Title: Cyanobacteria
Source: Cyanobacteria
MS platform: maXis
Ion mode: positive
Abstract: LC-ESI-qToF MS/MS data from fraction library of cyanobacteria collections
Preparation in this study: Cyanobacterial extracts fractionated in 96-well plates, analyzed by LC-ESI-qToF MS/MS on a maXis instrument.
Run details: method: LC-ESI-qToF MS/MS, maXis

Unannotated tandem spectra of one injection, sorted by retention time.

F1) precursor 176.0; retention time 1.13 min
+++ (> 20 %)	98.0, 99.5, 101.0, 107.0, 116.0, 137.0, 146.0
++ (5–20 %)	91.5, 108.5, 116.5, 118.0, 125.0, 135.0, 138.5

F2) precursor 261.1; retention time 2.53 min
+++ (> 20 %)	261.1
++ (5–20 %)	131.1, 161.6, 163.0, 178.9, 182.1, 184.0, 201.0, 202.0, 203.0, 223.0, 232.4, 255.0, 259.1

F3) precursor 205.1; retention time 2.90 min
+++ (> 20 %)	163.0, 178.1, 205.1
++ (5–20 %)	83.5, 123.6, 126.0, 136.9, 137.0, 145.0, 162.0, 166.6, 171.1, 196.1, 203.1

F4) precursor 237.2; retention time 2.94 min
+++ (> 20 %)	235.1, 237.1
++ (5–20 %)	107.1, 161.5, 163.1, 179.0, 188.0, 196.1, 198.1, 214.5, 215.6, 221.1, 223.5, 237.1

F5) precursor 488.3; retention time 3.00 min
+++ (> 20 %)	488.3
++ (5–20 %)	412.3, 413.3, 470.3
+ (≤ 5 %)	225.1, 261.6, 283.4, 332.0, 335.2, 395.3, 413.7, 430.3, 431.3, 471.3

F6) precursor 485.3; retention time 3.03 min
+++ (> 20 %)	179.1, 251.1, 312.6, 320.2, 380.0, 384.6, 387.0, 413.3, 414.3, 433.6, 470.3, 474.1, 476.3, 483.3

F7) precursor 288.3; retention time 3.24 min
+++ (> 20 %)	286.3, 288.3
++ (5–20 %)	65.8, 133.1, 160.1, 170.6, 195.7, 209.1, 210.0, 244.3, 247.2, 252.7, 256.1, 277.4

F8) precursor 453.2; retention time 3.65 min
+++ (> 20 %)	453.2
++ (5–20 %)	162.9, 222.9, 270.0, 271.0, 282.9, 353.1, 377.9, 381.9, 451.1
+ (≤ 5 %)	133.0, 222.1, 295.2, 358.5

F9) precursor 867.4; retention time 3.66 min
+++ (> 20 %)	453.2, 454.2, 455.2
++ (5–20 %)	325.4, 364.9, 456.2
+ (≤ 5 %)	189.4, 289.0, 308.3, 339.9, 437.2, 729.8, 759.2, 793.9

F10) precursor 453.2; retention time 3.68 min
+++ (> 20 %)	453.2
+ (≤ 5 %)	108.0, 189.2, 220.9, 250.9, 273.3, 308.1, 328.8, 332.7, 354.6, 355.2, 408.0, 449.8, 451.1

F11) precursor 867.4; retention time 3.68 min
+++ (> 20 %)	453.2, 454.2
++ (5–20 %)	437.2, 455.2, 456.2
+ (≤ 5 %)	53.9, 166.6, 292.9, 353.6, 398.8, 737.9, 747.7, 788.4, 802.9

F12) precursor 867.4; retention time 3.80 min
+++ (> 20 %)	453.2, 454.2
++ (5–20 %)	455.2
+ (≤ 5 %)	437.2, 456.2

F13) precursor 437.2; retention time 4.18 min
+++ (> 20 %)	437.2
++ (5–20 %)	86.6, 240.9, 281.2, 331.9, 349.5, 353.0, 355.1, 356.2, 364.9, 366.0, 394.9, 422.3, 435.2

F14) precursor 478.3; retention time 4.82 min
+++ (> 20 %)	478.2
+ (≤ 5 %)	108.0, 135.1, 157.1, 247.1, 348.9, 357.9, 371.2, 386.6, 433.5, 439.2, 443.2, 475.4, 477.9

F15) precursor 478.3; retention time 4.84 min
+++ (> 20 %)	478.2
+ (≤ 5 %)	146.0, 254.2, 331.2, 332.9, 371.2, 373.0, 380.8, 409.9, 410.2, 428.2, 456.2, 457.3, 478.0

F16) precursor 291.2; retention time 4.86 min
+++ (> 20 %)	291.2
++ (5–20 %)	137.5, 153.6, 160.1, 189.2, 248.1, 263.9, 275.2, 289.2
+ (≤ 5 %)	152.9, 175.1, 197.0, 217.2, 242.9

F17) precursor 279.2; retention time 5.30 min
+++ (> 20 %)	279.2
++ (5–20 %)	95.1, 137.1, 165.9, 203.1, 205.2, 277.2, 279.1
+ (≤ 5 %)	82.6, 124.1, 175.1, 187.0, 209.1, 248.4

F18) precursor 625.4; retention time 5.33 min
+++ (> 20 %)	625.4
++ (5–20 %)	159.0, 226.9, 228.1, 288.9, 290.9, 332.2, 371.2, 424.9, 580.0, 599.1, 620.2, 622.5, 623.3

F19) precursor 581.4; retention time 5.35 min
+++ (> 20 %)	581.4
++ (5–20 %)	74.4, 108.0, 215.7, 227.0, 242.9, 281.1, 301.2, 302.2, 304.9, 357.1, 467.2, 496.8, 563.7

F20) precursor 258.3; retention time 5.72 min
+++ (> 20 %)	256.3, 258.3
++ (5–20 %)	95.1, 127.1, 137.1, 168.0, 177.0, 179.1, 182.1, 189.2, 194.9, 240.2, 254.4, 256.3

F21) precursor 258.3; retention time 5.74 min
+++ (> 20 %)	256.3, 258.3
++ (5–20 %)	50.2, 68.1, 98.2, 110.1, 161.8, 164.2, 189.2, 212.5, 213.1, 230.0, 235.0, 256.3

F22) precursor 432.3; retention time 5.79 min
+++ (> 20 %)	432.2
++ (5–20 %)	227.0, 233.1, 288.9, 343.0, 363.1, 385.5, 387.3, 391.6, 394.1, 400.0, 408.8, 413.2, 421.0

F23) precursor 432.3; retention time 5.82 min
+++ (> 20 %)	432.2
+ (≤ 5 %)	141.2, 221.1, 227.0, 243.9, 251.0, 270.6, 335.2, 338.9, 364.4, 389.0, 389.6, 399.0, 407.6

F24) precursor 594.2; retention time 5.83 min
+++ (> 20 %)	149.0, 193.0, 577.1, 578.1
++ (5–20 %)	57.9, 95.7, 194.1, 226.9, 249.1, 385.1, 533.1, 556.8, 579.1, 594.2

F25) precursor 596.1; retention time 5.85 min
+++ (> 20 %)	149.0, 193.0, 541.7, 577.1, 578.1, 579.1, 594.2
++ (5–20 %)	79.3, 109.1, 227.0, 312.2, 418.4, 577.2, 578.8

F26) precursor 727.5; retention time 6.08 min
+++ (> 20 %)	727.5
++ (5–20 %)	87.0, 227.0, 283.2, 305.9, 329.2, 448.1, 560.8, 571.8, 583.0, 600.6, 648.3, 674.2, 682.7

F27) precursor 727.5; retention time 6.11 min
+++ (> 20 %)	727.5
++ (5–20 %)	199.1, 226.9, 243.9, 300.1, 301.1, 451.1, 544.8, 589.4, 597.0, 638.0, 650.5, 693.1, 727.9

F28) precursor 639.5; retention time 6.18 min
+++ (> 20 %)	639.4
+ (≤ 5 %)	68.7, 135.0, 136.0, 142.1, 215.1, 244.9, 271.2, 302.1, 417.4, 518.8, 525.2, 636.4, 639.6

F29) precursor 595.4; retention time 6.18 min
+++ (> 20 %)	595.4
++ (5–20 %)	49.1, 126.1, 127.0, 222.9, 243.1, 258.9, 287.2, 412.9, 481.6, 509.3, 519.9, 560.1, 592.3

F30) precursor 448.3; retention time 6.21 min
+++ (> 20 %)	448.2
++ (5–20 %)	371.2
+ (≤ 5 %)	184.1, 207.1, 243.2, 276.0, 339.3, 401.6, 403.9, 413.3, 420.5, 437.2, 440.9, 447.9

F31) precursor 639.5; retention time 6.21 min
+++ (> 20 %)	639.4
++ (5–20 %)	371.2
+ (≤ 5 %)	171.8, 199.1, 269.0, 294.9, 343.1, 359.2, 494.8, 526.8, 547.2, 574.8, 578.5, 634.4

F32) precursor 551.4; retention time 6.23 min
+++ (> 20 %)	551.4
++ (5–20 %)	97.6, 465.2
+ (≤ 5 %)	146.8, 166.1, 173.1, 218.1, 227.0, 319.1, 345.9, 411.9, 511.6, 551.3, 551.5

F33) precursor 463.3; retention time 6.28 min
+++ (> 20 %)	463.3
++ (5–20 %)	152.4, 181.0, 219.1, 243.0, 330.0, 336.2, 338.2, 377.2, 383.2, 388.9, 392.9, 415.9, 431.7

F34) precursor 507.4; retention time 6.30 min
+++ (> 20 %)	507.3
+ (≤ 5 %)	168.4, 171.1, 216.1, 259.1, 334.9, 355.1, 385.2, 399.1, 422.2, 427.2, 430.6, 435.2, 452.0

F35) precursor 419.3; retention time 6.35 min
+++ (> 20 %)	419.2, 419.3
++ (5–20 %)	350.9
+ (≤ 5 %)	171.1, 174.0, 216.9, 239.1, 243.9, 255.9, 288.9, 293.1, 335.3, 347.9, 376.1

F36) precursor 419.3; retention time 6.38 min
+++ (> 20 %)	419.3
++ (5–20 %)	419.2
+ (≤ 5 %)	114.7, 203.1, 226.1, 227.0, 292.1, 293.1, 299.6, 326.9, 329.4, 350.9, 353.2, 419.5

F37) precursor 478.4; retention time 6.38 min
+++ (> 20 %)	434.3, 478.3
++ (5–20 %)	114.2, 188.1, 235.1, 250.0, 276.9, 329.2, 340.9, 367.9, 415.2, 446.3, 448.3, 478.2

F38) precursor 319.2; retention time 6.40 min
+++ (> 20 %)	319.2
++ (5–20 %)	217.7, 220.9, 262.4, 281.2, 284.6, 285.2, 290.6, 292.9, 317.2, 319.2
+ (≤ 5 %)	95.1, 198.0, 205.9

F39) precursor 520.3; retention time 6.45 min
+++ (> 20 %)	520.2
+ (≤ 5 %)	149.1, 221.2, 273.2, 386.2, 404.5, 432.2, 437.5, 444.2, 481.2, 499.9, 506.3, 518.0, 518.3

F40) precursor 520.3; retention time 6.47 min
+++ (> 20 %)	520.2

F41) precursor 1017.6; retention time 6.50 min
+++ (> 20 %)	520.2, 521.2, 522.2
++ (5–20 %)	523.2
+ (≤ 5 %)	369.3, 394.9, 405.8, 476.8, 519.6, 520.1, 520.4, 520.4, 523.1, 961.2

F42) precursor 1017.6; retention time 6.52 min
+++ (> 20 %)	520.2, 521.2, 522.2
++ (5–20 %)	523.2
+ (≤ 5 %)	214.2, 308.1, 333.2, 350.9, 442.9, 443.2, 520.2, 521.2, 590.3, 974.2

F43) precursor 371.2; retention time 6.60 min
+++ (> 20 %)	270.3, 371.2
++ (5–20 %)	271.3, 332.2, 369.2
+ (≤ 5 %)	135.1, 216.9, 220.9, 272.3, 288.9, 324.3, 368.4, 369.3, 369.3

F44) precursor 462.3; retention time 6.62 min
+++ (> 20 %)	462.2
+ (≤ 5 %)	134.1, 138.9, 199.1, 214.9, 243.4, 247.2, 317.2, 358.8, 401.4, 420.7, 433.2, 440.2, 460.2

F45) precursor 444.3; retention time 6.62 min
+++ (> 20 %)	444.2
++ (5–20 %)	169.0, 186.1, 209.1, 227.9, 277.0, 331.2, 365.7, 408.2, 409.2
+ (≤ 5 %)	167.1, 187.0, 200.9, 202.1

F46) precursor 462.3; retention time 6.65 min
+++ (> 20 %)	462.2
+ (≤ 5 %)	460.2

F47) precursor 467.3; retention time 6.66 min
+++ (> 20 %)	464.2, 465.2
++ (5–20 %)	163.0, 328.3, 406.2, 464.2
+ (≤ 5 %)	140.1, 170.1, 275.2, 331.2, 391.4, 425.5, 448.7, 467.2

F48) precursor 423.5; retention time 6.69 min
+++ (> 20 %)	390.2, 391.2, 423.4
++ (5–20 %)	132.1, 135.0, 148.1, 159.0, 191.2, 217.0, 272.6, 326.1, 360.9, 392.2, 423.2

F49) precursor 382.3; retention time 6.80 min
+++ (> 20 %)	382.3
++ (5–20 %)	128.8, 202.5, 278.9, 295.2, 321.2, 324.3, 336.2, 341.2, 342.2, 365.2, 382.2

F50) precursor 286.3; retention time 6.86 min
+++ (> 20 %)	286.3
++ (5–20 %)	284.3
+ (≤ 5 %)	107.8, 111.1, 141.2, 192.6, 201.9, 220.9, 243.1, 268.6, 271.9, 275.4, 284.3, 286.1

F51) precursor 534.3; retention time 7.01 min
+++ (> 20 %)	534.3
++ (5–20 %)	113.1, 183.1, 262.9, 282.9, 326.9, 338.2, 403.8, 471.2, 490.8, 519.3, 531.4, 532.3, 532.4

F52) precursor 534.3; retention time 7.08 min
+++ (> 20 %)	534.3
+ (≤ 5 %)	176.0, 238.5, 261.1, 271.1, 288.9, 304.9, 324.9, 349.2, 365.2, 383.8, 432.2, 458.2, 532.4

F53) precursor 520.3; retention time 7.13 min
+++ (> 20 %)	520.2
++ (5–20 %)	288.9, 507.5, 517.4
+ (≤ 5 %)	83.6, 134.1, 182.1, 200.4, 227.0, 254.9, 261.1, 341.1, 457.2, 512.3

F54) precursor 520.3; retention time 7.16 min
+++ (> 20 %)	520.2
++ (5–20 %)	385.2, 395.5
+ (≤ 5 %)	162.9, 215.0, 363.2, 365.1, 408.2, 438.3, 495.2, 516.5, 518.4, 520.1, 520.3

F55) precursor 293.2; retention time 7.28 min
+++ (> 20 %)	160.1, 293.2
++ (5–20 %)	83.5, 141.1, 159.0, 181.5, 187.2, 220.6, 227.0, 228.9, 249.1, 257.7, 275.3, 293.1

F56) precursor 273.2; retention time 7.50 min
+++ (> 20 %)	230.2, 273.2
++ (5–20 %)	75.7, 132.9, 185.0, 210.7, 212.2, 229.2, 247.2, 248.2, 253.2, 256.2, 271.3, 273.3

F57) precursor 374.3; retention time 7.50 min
+++ (> 20 %)	374.3
++ (5–20 %)	104.0, 163.0, 179.0, 231.1, 249.1, 273.2, 274.2, 291.2, 303.2, 305.0, 330.2
+ (≤ 5 %)	147.0, 235.1

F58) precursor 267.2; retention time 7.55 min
+++ (> 20 %)	211.2, 229.2
++ (5–20 %)	59.6, 117.1, 125.1, 152.1, 153.0, 209.2, 212.1, 224.2, 231.6, 247.2, 263.6, 267.2

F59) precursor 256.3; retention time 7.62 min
+++ (> 20 %)	256.3
+ (≤ 5 %)	77.3, 99.2, 100.1, 127.0, 127.8, 128.2, 163.1, 165.2, 224.2, 228.2, 233.7, 237.2, 256.3

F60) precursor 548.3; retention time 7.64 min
+++ (> 20 %)	548.3
+ (≤ 5 %)	460.3, 462.3, 545.4, 548.1, 548.2, 548.4, 548.6, 548.7

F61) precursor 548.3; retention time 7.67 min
+++ (> 20 %)	548.3
+ (≤ 5 %)	548.2

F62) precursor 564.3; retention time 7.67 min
+++ (> 20 %)	564.2
++ (5–20 %)	145.0, 157.0, 159.0, 226.9, 232.3, 254.9, 306.1, 312.2, 397.2, 453.9, 466.5, 529.8, 533.8

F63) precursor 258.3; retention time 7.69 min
+++ (> 20 %)	256.3, 258.3
++ (5–20 %)	61.8, 104.5, 140.1, 170.3, 177.2, 183.0, 193.1, 206.1, 217.1, 223.5, 256.3, 258.1

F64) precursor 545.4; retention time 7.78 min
+++ (> 20 %)	207.0, 258.7, 275.1, 293.2, 311.2, 314.9, 373.2, 433.1, 447.2, 479.2, 483.7, 502.8, 543.6, 545.4

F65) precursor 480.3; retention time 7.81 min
+++ (> 20 %)	480.3
++ (5–20 %)	227.0, 448.3
+ (≤ 5 %)	135.1, 220.9, 329.6, 366.2, 369.2, 392.2, 399.3, 423.2, 451.5, 456.9, 465.4

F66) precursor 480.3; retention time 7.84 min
+++ (> 20 %)	480.3
++ (5–20 %)	420.2, 436.3, 448.3, 449.3, 478.2, 478.3, 478.3, 478.5, 480.5
+ (≤ 5 %)	245.8, 433.2, 445.3, 478.0

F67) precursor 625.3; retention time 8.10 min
+++ (> 20 %)	625.3
++ (5–20 %)	466.2, 488.2, 493.3, 538.3, 565.2, 581.3, 625.4
+ (≤ 5 %)	325.2, 451.2, 495.3, 526.3, 547.2, 606.6

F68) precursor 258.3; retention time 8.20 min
+++ (> 20 %)	258.3
++ (5–20 %)	109.1, 125.5, 140.1, 163.1, 179.0, 181.4, 186.9, 189.2, 205.6, 223.3, 232.9, 246.1, 256.3

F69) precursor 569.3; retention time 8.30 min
+++ (> 20 %)	569.2
++ (5–20 %)	105.6, 275.3, 282.3, 292.7, 355.9, 359.3, 362.9, 420.9, 430.9, 479.7, 500.9, 545.8, 567.3

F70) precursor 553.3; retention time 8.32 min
+++ (> 20 %)	553.3
++ (5–20 %)	419.2, 473.5, 551.4
+ (≤ 5 %)	177.1, 200.0, 227.0, 266.0, 271.3, 288.9, 327.2, 337.2, 519.3, 520.3

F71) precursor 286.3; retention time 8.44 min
+++ (> 20 %)	286.3
++ (5–20 %)	255.1, 284.3, 284.3
+ (≤ 5 %)	73.2, 175.0, 178.2, 219.1, 220.9, 250.8, 256.6, 256.9, 268.3, 284.2

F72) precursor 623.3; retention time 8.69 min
+++ (> 20 %)	549.2, 623.3
++ (5–20 %)	279.2, 338.6, 487.2, 532.2, 550.3, 551.3, 559.2, 560.2, 591.3, 592.3, 623.3, 623.4

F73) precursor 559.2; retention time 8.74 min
+++ (> 20 %)	301.2, 302.2, 559.4
++ (5–20 %)	45.9, 58.4, 221.1, 225.2, 296.3, 303.2, 313.3, 320.2, 415.0, 479.4, 559.1

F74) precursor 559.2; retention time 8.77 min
+++ (> 20 %)	301.2, 302.2, 559.1
++ (5–20 %)	89.1, 220.9, 260.1, 272.2, 301.0, 303.1, 353.9, 355.1, 513.8, 559.1, 559.4

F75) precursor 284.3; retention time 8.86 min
+++ (> 20 %)	284.3
+ (≤ 5 %)	76.6, 99.2, 121.1, 123.1, 149.1, 186.5, 195.2, 214.9, 227.2, 247.2, 265.3, 266.3, 282.2

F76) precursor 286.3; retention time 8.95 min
+++ (> 20 %)	286.3
++ (5–20 %)	284.3
+ (≤ 5 %)	99.1, 144.1, 155.1, 158.9, 162.5, 180.3, 199.1, 219.1, 247.5, 268.3, 284.3, 286.0

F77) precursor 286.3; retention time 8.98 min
+++ (> 20 %)	286.3
++ (5–20 %)	220.9, 284.3, 284.3
+ (≤ 5 %)	107.1, 125.4, 149.5, 151.1, 187.2, 216.9, 225.1, 240.7, 269.2, 286.4

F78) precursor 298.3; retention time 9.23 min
+++ (> 20 %)	256.3, 257.3, 298.3
++ (5–20 %)	95.1, 125.1, 173.0, 173.1, 183.0, 184.9, 197.6, 238.3, 253.1, 258.3, 273.1

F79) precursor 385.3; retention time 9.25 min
+++ (> 20 %)	383.3, 385.2
++ (5–20 %)	100.1, 157.0, 200.0, 200.9, 207.0, 268.8, 276.7, 315.2, 343.1, 383.4, 385.2, 385.3

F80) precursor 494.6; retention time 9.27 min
+++ (> 20 %)	227.0, 288.9, 494.6
++ (5–20 %)	199.1, 223.9, 270.3, 355.9, 362.9, 381.3, 446.1, 465.8, 492.6, 494.7, 495.0

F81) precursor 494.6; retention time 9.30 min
+++ (> 20 %)	494.6
++ (5–20 %)	119.9, 277.0, 282.2, 288.9, 362.9, 363.0, 373.2, 381.3, 492.5, 494.6, 495.0
+ (≤ 5 %)	438.2, 455.1

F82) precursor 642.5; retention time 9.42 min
+++ (> 20 %)	642.4
++ (5–20 %)	133.1, 225.9, 226.9, 232.1, 232.6, 371.2, 440.9, 571.0, 639.9, 640.3, 640.4, 640.6, 640.9

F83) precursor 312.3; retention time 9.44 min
+++ (> 20 %)	312.3
++ (5–20 %)	108.0, 147.6, 215.1, 243.9, 310.3
+ (≤ 5 %)	133.5, 145.1, 197.1, 265.7, 268.9, 275.3, 279.2, 312.4

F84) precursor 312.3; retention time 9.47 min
+++ (> 20 %)	312.3
+ (≤ 5 %)	108.0, 147.3, 155.9, 219.2, 274.2, 274.5, 293.3, 297.2, 308.1, 310.1, 310.3, 312.2, 312.3

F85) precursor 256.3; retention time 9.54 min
+++ (> 20 %)	256.3
++ (5–20 %)	76.6, 81.4, 92.0, 121.1, 176.5, 182.1, 199.9, 219.0, 225.1, 225.9, 233.0, 251.9, 256.4

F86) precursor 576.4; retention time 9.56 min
+++ (> 20 %)	576.4
++ (5–20 %)	159.0, 200.9, 306.9, 393.8, 438.9, 440.9, 442.9, 565.4, 573.4, 573.9, 574.4, 574.9, 576.2

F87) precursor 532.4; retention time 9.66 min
+++ (> 20 %)	532.4
++ (5–20 %)	146.1, 227.0, 288.1, 312.8, 331.1, 392.6, 510.2, 521.4, 521.9, 529.4, 529.9, 530.4, 532.0

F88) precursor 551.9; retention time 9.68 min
+++ (> 20 %)	144.9, 222.1, 344.9, 350.2, 366.2, 382.8, 417.7, 467.3, 477.5, 515.4, 543.4, 547.1, 549.4, 551.9

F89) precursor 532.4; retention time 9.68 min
+++ (> 20 %)	532.4
++ (5–20 %)	166.6, 226.9, 230.1, 328.9, 329.2, 430.9, 442.3, 464.3, 524.0, 530.3, 530.4, 530.5, 532.6

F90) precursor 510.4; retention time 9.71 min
+++ (> 20 %)	508.6, 510.3
++ (5–20 %)	69.7, 177.1, 227.0, 238.9, 242.9, 372.9, 374.2, 438.3, 442.9, 507.8, 507.9, 510.6

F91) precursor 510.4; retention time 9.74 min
+++ (> 20 %)	508.6, 510.3
++ (5–20 %)	164.5, 221.1, 226.3, 397.2, 402.3, 405.8, 453.8, 508.4, 508.5, 510.3, 510.6, 510.8
